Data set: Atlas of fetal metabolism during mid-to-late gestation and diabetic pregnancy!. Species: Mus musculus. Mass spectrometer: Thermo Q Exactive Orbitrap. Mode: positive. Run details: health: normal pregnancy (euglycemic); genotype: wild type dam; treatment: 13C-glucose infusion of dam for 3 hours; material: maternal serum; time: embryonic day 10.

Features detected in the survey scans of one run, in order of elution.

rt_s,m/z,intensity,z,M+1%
648,430.027,4.8e4,-,-
648,408.045,4.5e4,-,-
648,268.065,4.0e4,-,-
648,291.958,4.0e4,-,-
648,409.048,3.3e4,-,-
648,326.932,3.0e4,-,-
648,431.030,3.0e4,-,-
648,502.956,3.0e4,1,40
648,252.971,3.0e4,-,-
648,139.002,2.7e4,-,-
648,408.124,2.1e4,-,-
648,432.033,2.0e4,-,-
648,480.974,1.9e4,-,-
648,304.921,1.9e4,-,-
648,148.032,1.6e4,-,-
648,554.906,1.5e4,-,-
648,444.997,1.3e4,-,-
648,233.999,1.1e4,-,-
648,191.110,1.1e4,-,-
648,214.032,1.0e4,-,-
648,447.345,8.6e3,-,-
651,236.997,1.4e5,1,26
651,373.084,1.3e4,-,-
651,240.008,8.6e3,-,-
654,213.120,5.1e4,-,-
654,133.091,1.6e4,-,-
654,258.979,1.3e4,-,-
654,448.084,7.8e3,-,-
658,133.113,3.9e4,-,-
658,425.186,2.9e4,-,-
658,133.102,2.8e4,-,-
658,133.092,2.8e4,-,-
658,347.105,2.3e4,-,-
658,421.037,2.2e4,-,-
658,357.248,1.8e4,-,-
658,116.104,7.1e3,-,-
658,81.017,5.2e3,-,-
661,155.079,1.8e5,1,7
661,344.184,5.8e4,1,17
661,163.107,3.7e4,-,-
661,177.061,3.6e4,-,-
661,177.087,3.2e4,-,-
661,136.107,2.9e4,-,-
661,171.053,1.4e4,-,-
661,70.066,1.3e4,-,-
661,275.037,1.2e4,-,-
661,399.055,1.1e4,-,-
661,253.055,1.1e4,-,-
661,463.132,9.8e3,-,-
665,133.056,4.4e4,-,-
665,217.053,7.5e3,-,-
668,133.079,3.5e4,-,-
668,310.929,1.6e4,-,-
671,343.114,1.1e4,-,-
671,356.956,6.6e3,-,-
675,161.078,1.9e4,-,-
679,189.134,1.6e5,1,7
679,523.996,7.5e4,1,13
679,161.104,2.2e4,-,-
679,545.978,1.8e4,-,-
679,212.058,1.4e4,-,-
679,161.117,6.3e3,-,-
679,235.117,5.2e3,-,-
679,157.080,4.5e3,-,-
682,183.110,1.5e5,1,8
682,404.174,8.9e4,1,21
682,308.090,8.7e4,-,-
682,372.215,5.7e4,-,-
682,130.086,5.5e4,-,-
682,205.092,5.0e4,-,-
682,281.086,3.6e4,-,-
682,162.125,3.0e4,-,-
682,144.102,2.2e4,-,-
682,303.068,1.5e4,-,-
682,205.118,1.2e4,-,-
682,714.723,1.1e4,-,-
682,410.029,1.1e4,-,-
682,375.136,1.0e4,-,-
682,427.086,9.6e3,-,-
682,375.007,9.3e3,-,-
682,330.072,8.2e3,-,-
682,173.117,7.4e3,-,-
682,449.068,7.3e3,-,-
682,527.955,7.1e3,-,-
682,196.117,6.9e3,-,-
682,139.050,5.6e3,-,-
682,432.011,5.4e3,-,-
682,200.128,5.3e3,-,-
682,300.201,5.2e3,-,-
682,181.090,4.0e3,-,-
682,367.990,3.9e3,-,-
682,215.157,3.8e3,-,-
682,368.999,3.7e3,-,-
686,161.073,4.1e4,-,-
686,492.987,1.1e4,-,-
686,199.084,8.3e3,-,-
686,714.890,5.2e3,-,-
686,118.051,4.9e3,-,-
686,180.102,4.6e3,-,-
686,108.081,3.5e3,-,-
